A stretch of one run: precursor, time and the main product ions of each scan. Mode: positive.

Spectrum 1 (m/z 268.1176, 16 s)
50.0067/6  50.9512/6  51.9203/5  74.0265/6  83.0324/6  84.9597/9  105.0336/10  116.9448/7  164.1067/45  185.0499/8  197.0124/28  197.9446/7  208.0974/25  215.0231/9  224.1296/12  244.9557/10  248.1836/8  268.1182/100

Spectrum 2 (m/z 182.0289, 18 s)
105.9631/9  116.9662/14  130.9821/19  144.9974/14  155.9752/8  156.9980/7  159.0133/100  176.9808/25

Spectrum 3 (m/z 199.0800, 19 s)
74.0968/30  84.9600/25  95.0217/20  100.0758/5  102.9701/5  124.0487/5  138.0276/100  140.0472/6  176.9813/5  182.1183/3  199.0806/33

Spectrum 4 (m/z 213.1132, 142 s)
81.0879/2  88.0759/13  155.0707/4  167.0702/3  213.1137/100

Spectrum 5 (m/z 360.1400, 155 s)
81.0195/4  210.0562/5  238.0866/98  239.0899/6  282.0771/33  284.1278/100  285.1312/5  310.1058/10  316.1529/9  360.1437/6

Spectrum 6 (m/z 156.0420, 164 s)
72.9375/64  74.0967/14  74.9379/3  90.9478/25  95.0492/4  113.9638/100  115.9642/12  130.0630/7  131.9743/51  132.9589/6  156.0424/76

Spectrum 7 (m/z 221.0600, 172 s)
108.0683/3  169.0634/1  185.0824/15  186.0902/43  187.0936/2  221.0592/100

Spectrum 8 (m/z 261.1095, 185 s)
69.0295/4  84.9600/11  90.0586/4  144.9260/5  149.0228/6  169.9297/6  261.1096/100

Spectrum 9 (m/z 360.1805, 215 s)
100.0478/4  162.1118/4  286.0712/7  300.0866/18  314.0651/61  332.0765/100  333.0800/16  342.0975/5  355.7844/4

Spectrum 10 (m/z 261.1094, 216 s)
53.9654/4  54.0704/4  84.9600/21  119.1623/4  261.1080/100

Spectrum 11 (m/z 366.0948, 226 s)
66.0270/1  96.0426/1  183.8487/1  243.1004/1  366.0962/100

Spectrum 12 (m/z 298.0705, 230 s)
115.0214/60  214.0873/63  268.9321/72  298.0735/100

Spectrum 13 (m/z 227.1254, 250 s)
90.9766/5  168.0741/2  227.1258/100

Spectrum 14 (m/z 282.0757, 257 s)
84.9602/24  198.0918/48  224.9395/25  282.0759/100

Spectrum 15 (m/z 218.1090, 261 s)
202.0776/2  203.0856/30  204.0891/2  218.1090/100

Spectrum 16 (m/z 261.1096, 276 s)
71.0111/4  84.9597/20  149.0231/5  183.1951/5  261.1078/100

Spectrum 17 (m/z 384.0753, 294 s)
74.9483/1  78.0230/1  189.0481/1  292.0869/6  298.0760/3  310.0758/6  316.0862/29  328.0854/19  334.0977/11  346.0972/19  347.1018/2  384.0760/100

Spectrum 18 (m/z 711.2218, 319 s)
316.0857/17  334.0963/5  370.0606/5  398.0915/100  399.0950/9  416.1021/26

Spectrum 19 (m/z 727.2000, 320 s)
268.0974/14  286.1073/4  326.0470/5  342.0434/13  369.0802/4  370.0743/100  371.0781/10  413.0698/3  414.0648/92  415.0719/11  517.3820/3

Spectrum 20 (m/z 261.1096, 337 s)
84.9598/52  198.7715/5  237.9075/7  256.8822/8  261.1095/100

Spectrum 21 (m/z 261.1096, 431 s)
64.9478/9  72.0490/8  84.9599/63  193.2131/11  256.8846/13  261.1077/100

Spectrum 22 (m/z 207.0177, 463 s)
115.9642/100  116.9719/6  133.9748/35  165.1143/7  165.9911/5  184.0019/11

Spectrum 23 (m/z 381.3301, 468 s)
76.1050/5  129.0480/25  145.0429/11  173.9835/5  381.3295/100

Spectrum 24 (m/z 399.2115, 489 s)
57.0704/64  100.0760/7  156.1387/6  283.7327/6  399.2120/100

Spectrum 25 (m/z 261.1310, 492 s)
50.9174/4  69.9425/3  147.9730/4  261.1317/100

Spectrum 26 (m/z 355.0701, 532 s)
52.0562/5  61.0110/5  73.0472/28  75.0262/7  78.9502/5  79.0212/7  91.0573/100  93.0367/10  95.0158/28  113.9638/34  117.0728/6  131.0889/9  131.9742/10  268.9785/10  285.0083/49  355.0692/26

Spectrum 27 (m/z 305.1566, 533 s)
80.0496/8  84.1098/5  90.9768/10  120.9137/4  121.8804/5  194.8845/5  212.9871/5  305.1577/100

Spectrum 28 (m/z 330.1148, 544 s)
72.9373/10  90.9477/9  166.9788/46  168.9586/21  182.9737/8  194.9742/100  200.9840/10  212.9842/42  217.9911/45  287.0732/20  330.1156/7

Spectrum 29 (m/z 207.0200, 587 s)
115.9641/100  116.9723/7  133.9747/37  156.9907/4  165.9911/7  184.0017/12

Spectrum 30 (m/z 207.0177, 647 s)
115.9642/100  116.9721/3  133.9748/46  156.9910/3  165.9914/4  184.0015/14

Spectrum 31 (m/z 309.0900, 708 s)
121.9662/4  186.9929/3  210.0087/4  227.0354/12  228.0193/10  229.0144/10  251.0353/3  268.0616/100  269.0650/6  309.0879/9

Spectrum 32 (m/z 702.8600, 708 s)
90.9767/46  158.9642/59  226.9517/100  294.9393/6  362.9265/12

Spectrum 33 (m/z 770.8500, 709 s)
90.9767/53  158.9642/60  226.9519/100  362.9256/16  430.9109/5

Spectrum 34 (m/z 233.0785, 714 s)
73.0288/8  75.0337/6  84.9598/33  102.9703/11  155.9753/11  194.9109/7  212.9227/9  233.0790/100

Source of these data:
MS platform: Q Exactive
Material: standard mix
Method: C18 RP-UHPLC Q Exactive positive
Run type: standard
Project: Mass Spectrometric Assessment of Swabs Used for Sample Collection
